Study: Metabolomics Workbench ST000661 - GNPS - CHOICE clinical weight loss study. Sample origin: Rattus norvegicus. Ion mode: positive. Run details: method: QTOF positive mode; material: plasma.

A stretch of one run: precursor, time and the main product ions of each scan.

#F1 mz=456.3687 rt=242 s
85.105;42  125.130;51
127.079;103  315.306;169
333.312;515  351.324;336
351.347;64  355.030;65
361.314;290  379.321;74
415.274;101  439.341;999
439.372;136  456.363;529

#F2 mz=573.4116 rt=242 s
59.066;233  116.968;56
195.036;999  573.409;946

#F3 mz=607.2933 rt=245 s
217.019;537  413.272;999
413.293;50  504.970;55
607.295;545

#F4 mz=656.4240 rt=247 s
116.968;143  152.989;23
195.036;999  281.011;58
427.365;71  429.085;89
444.385;393  462.396;768
553.341;40  656.434;455

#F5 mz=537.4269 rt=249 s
59.065;312  195.037;72
239.003;27  400.042;15
459.365;25  477.180;13
479.393;52  519.407;40
520.136;13  520.158;40
535.735;14  537.429;999

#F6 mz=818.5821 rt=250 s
125.010;6  184.074;141
758.503;13  758.526;12
782.571;9  800.583;211
800.644;5  801.495;7
816.003;11  818.590;999

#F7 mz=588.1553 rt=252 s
135.063;535  197.079;230
200.044;187  326.966;770
387.005;248  394.071;545
403.037;684  415.035;668
465.052;612  477.054;999
481.072;519  493.080;504
553.149;193  588.156;405

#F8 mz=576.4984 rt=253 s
81.072;40  187.153;61
191.142;37  195.036;37
243.213;42  279.234;584
393.299;42  455.242;45
461.365;46  518.418;222
535.199;49  541.461;209
559.476;999  576.500;554

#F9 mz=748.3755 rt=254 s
219.173;119  220.177;29
221.183;33  294.094;23
353.204;25  378.182;16
486.157;12  542.197;85
542.227;19  688.173;21
748.376;999

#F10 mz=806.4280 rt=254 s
59.064;54  184.073;108
542.215;67  612.501;72
746.182;20  748.384;66
806.432;999

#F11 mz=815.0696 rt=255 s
184.072;33  324.911;57
411.037;21  427.014;546
445.027;69  561.006;24
603.033;999  621.038;952
778.978;28  797.068;829
815.070;714

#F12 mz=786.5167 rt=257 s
59.063;22  125.002;18
184.073;519  645.492;66
726.381;34  726.415;90
768.537;104  784.117;35
786.524;999

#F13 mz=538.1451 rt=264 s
207.030;340  223.064;945
265.019;210  280.166;93
281.051;999  281.090;93
297.086;127  299.065;266
415.035;38  503.111;138
521.121;645

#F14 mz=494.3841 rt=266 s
59.063;24  59.068;7
153.056;17  360.331;27
376.287;64  404.382;9
405.349;32  405.369;16
435.348;125  436.320;10
447.347;10  476.287;10
476.376;38  494.384;999

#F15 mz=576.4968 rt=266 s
95.102;32  121.107;55
123.118;28  187.145;41
279.233;351  375.318;112
447.338;59  461.379;32
472.654;43  523.462;57
541.466;265  558.480;47
559.476;999  576.496;506

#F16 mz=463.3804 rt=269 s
116.968;30  137.056;37
151.076;49  163.150;41
166.088;116  177.089;67
195.033;145  399.355;32
403.356;305  428.258;170
445.316;30  445.376;599
445.399;122  463.387;999

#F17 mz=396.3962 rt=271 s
58.889;23  59.064;841
101.061;61  149.023;999
261.146;147  295.209;157

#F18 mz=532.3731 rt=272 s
116.966;71  195.035;999
267.006;48  355.061;83
355.076;304

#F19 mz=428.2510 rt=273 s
164.988;116  165.093;39
179.000;323  180.000;81
180.012;40  195.038;84
368.073;58  428.254;999

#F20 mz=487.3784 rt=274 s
151.076;36  165.092;157
175.112;48  231.140;33
232.982;55  324.908;69
385.352;43  427.019;304
427.243;56  427.355;189
427.373;129  445.366;999
469.365;47  487.378;927

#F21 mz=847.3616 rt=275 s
184.073;95  195.036;999
429.097;83  653.128;243
653.334;307  673.976;156
804.761;114  829.064;230
847.371;364

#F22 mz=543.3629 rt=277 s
217.016;261  225.007;532
225.999;533  235.036;543
502.330;596  507.297;200
508.326;533  508.340;999
525.473;406

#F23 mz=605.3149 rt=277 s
217.018;194  269.128;22
269.138;6  279.127;7
281.120;13  315.093;11
326.942;14  335.169;11
399.153;28  411.044;265
549.114;15  587.082;14
603.408;19  605.320;999

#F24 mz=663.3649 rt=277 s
59.065;520  59.074;156
135.067;118  469.096;660
478.069;666  489.065;225
539.065;707  540.063;944
552.083;716  580.449;734
605.309;999  622.310;844

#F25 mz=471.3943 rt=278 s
187.087;115  188.093;8
205.097;17  227.199;18
270.244;116  271.246;179
271.279;20  411.027;8
436.349;8  453.388;376
471.394;999

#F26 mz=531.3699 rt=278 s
195.031;47  531.377;999

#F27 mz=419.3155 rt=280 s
57.074;278  71.087;551
85.102;253  127.147;38
127.153;138  127.163;38
149.022;999  275.169;349
293.177;115  419.313;724

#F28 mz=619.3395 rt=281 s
184.076;435  487.160;236
509.187;844  546.173;999
565.248;254

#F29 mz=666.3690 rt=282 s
223.050;22  279.115;23
335.178;28  433.156;33
453.123;34  509.183;161
565.248;103  621.312;999
666.369;961

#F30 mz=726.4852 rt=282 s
509.185;37  613.144;47
621.308;111  624.318;22
625.305;22  629.169;21
643.288;23  644.297;655
669.199;118  684.280;26
685.236;999  708.380;47
709.465;51  726.488;463

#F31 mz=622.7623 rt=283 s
223.053;258  224.056;130
271.205;93  272.210;108
279.115;169  280.119;128
335.177;121  336.181;131
434.159;117  453.122;179
454.127;271  509.187;307
510.190;999  566.253;633

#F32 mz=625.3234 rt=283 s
223.053;69  271.207;45
279.115;61  335.178;52
453.124;109  456.131;38
509.185;302  511.190;46
512.197;93  513.196;110
565.249;756  568.260;33
569.260;102  625.323;999

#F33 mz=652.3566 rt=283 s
223.052;120  279.119;84
281.054;41  341.026;137
342.019;149  355.071;67
356.071;94  429.091;133
430.088;132  430.111;43
509.189;183  565.250;129
621.315;999  652.359;334

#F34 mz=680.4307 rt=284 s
59.064;887  60.067;69
60.084;90  279.114;34
335.178;47  453.125;42
509.187;153  565.251;106
621.313;999  622.313;74
678.209;61

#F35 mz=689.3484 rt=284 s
69.048;199  148.067;16
432.088;27  509.184;30
621.297;45  621.333;25
629.328;62  654.116;25
689.352;999

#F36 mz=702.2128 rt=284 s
207.032;89  223.064;241
267.000;220  281.052;328
297.083;171  315.094;44
341.019;488  355.071;999
371.103;895  429.090;676
445.121;649  519.138;53
667.178;194  702.216;802

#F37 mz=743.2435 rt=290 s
59.063;171  639.164;32
726.535;23  743.247;999

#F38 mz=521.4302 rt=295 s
59.065;194  147.026;12
165.033;12  195.038;23
281.053;38  305.031;23
417.162;318  420.353;7
431.369;47  503.427;58
521.431;999

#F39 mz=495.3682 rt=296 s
125.058;23  153.056;266
205.178;30  209.123;60
419.352;999  495.364;683

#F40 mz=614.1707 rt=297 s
283.043;138  356.072;39
373.096;118  614.176;999

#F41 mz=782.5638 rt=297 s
184.073;221  641.506;6
723.492;12  723.532;18
764.552;94  782.572;999

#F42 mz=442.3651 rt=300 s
59.063;27  69.072;88
116.970;38  155.017;394
195.034;49  279.150;118
327.291;668  341.062;195
382.046;69  407.249;319
425.263;653  425.310;472
442.362;999

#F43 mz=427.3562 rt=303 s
69.075;55  83.084;45
151.075;20  165.100;63
175.075;33  175.110;98
177.089;164  189.088;135
203.106;90  217.019;242
217.128;24  231.138;100
427.360;999

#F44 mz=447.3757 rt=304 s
59.065;54  116.967;28
165.111;36  195.036;239
253.083;101  290.293;36
389.065;185  429.392;999
447.375;215

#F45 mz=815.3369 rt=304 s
116.967;36  184.072;111
195.037;738  195.061;47
324.908;47  427.013;600
518.939;44  601.100;32
601.130;32  603.033;971
621.038;999  697.433;34
797.060;767  815.344;710

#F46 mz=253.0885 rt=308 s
59.065;459  88.938;27
114.952;27  116.969;770
134.978;76  152.990;26
195.036;999  253.088;76

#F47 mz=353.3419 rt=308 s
69.074;303  116.970;121
127.086;101  146.872;160
146.890;73  148.889;228
211.103;44  232.982;971
233.005;46  285.282;76
293.004;504  293.028;128
311.019;79  353.342;999

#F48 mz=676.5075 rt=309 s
184.074;228  185.077;25
557.165;65  616.179;999
618.194;28

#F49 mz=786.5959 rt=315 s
184.074;218  185.077;5
524.381;20  540.472;79
627.526;9  664.464;32
723.546;26  724.560;12
728.500;6  728.518;38
768.554;154  768.597;6
784.103;7  786.596;999

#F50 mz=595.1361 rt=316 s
207.040;155  223.064;101
267.002;221  281.050;999
297.083;465  299.060;93
299.077;140  355.070;789
371.105;52  401.195;541

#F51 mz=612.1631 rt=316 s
191.002;23  207.033;111
223.064;298  265.019;35
267.000;74  281.051;999
297.083;513  297.108;24
299.059;106  355.070;858
371.099;40  373.083;93
595.135;213  612.163;438

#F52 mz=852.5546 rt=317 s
184.074;330  371.123;21
575.502;716  616.179;365
808.588;62  834.598;476
835.511;63  835.529;16
835.556;71  852.559;999

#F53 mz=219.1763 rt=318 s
54.990;9  78.984;33
98.976;375  119.082;47
133.100;43  141.005;44
158.997;47  159.010;47
159.032;226  161.105;47
173.095;32  201.042;175
203.143;400  219.173;999

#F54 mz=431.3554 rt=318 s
116.968;255  134.978;56
151.075;30  165.092;24
167.070;68  177.091;25
195.036;778  237.083;999
413.341;30  431.353;417

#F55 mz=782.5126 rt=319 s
184.074;184  219.176;82
260.164;84  303.171;42
346.177;66  564.344;124
599.510;27  641.504;25
665.467;23  723.474;22
724.531;23  724.547;31
780.040;21  782.516;999

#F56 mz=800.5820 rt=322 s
146.982;7  184.073;109
219.174;6  341.307;14
445.224;7  595.472;12
617.456;147  741.447;164
742.540;9  782.568;14
797.945;7  798.042;12
800.576;999

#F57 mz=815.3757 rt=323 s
116.969;42  195.036;685
324.907;37  362.175;33
427.011;303  445.027;42
603.030;556  609.270;60
621.041;493  621.178;28
621.206;21  621.353;111
797.061;370  815.373;999

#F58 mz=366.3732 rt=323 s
55.056;9  83.086;87
95.091;23  111.080;25
116.968;39  195.036;33
349.358;235  366.377;999

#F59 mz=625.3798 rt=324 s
116.969;99  167.066;25
195.036;999  339.291;37
431.356;46  623.406;28
625.383;454

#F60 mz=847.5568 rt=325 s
195.035;73  205.167;18
219.173;84  552.339;104
552.362;23  630.305;20
664.528;36  718.413;24
770.518;84  774.464;28
787.467;26  829.495;18
830.562;46  847.564;999
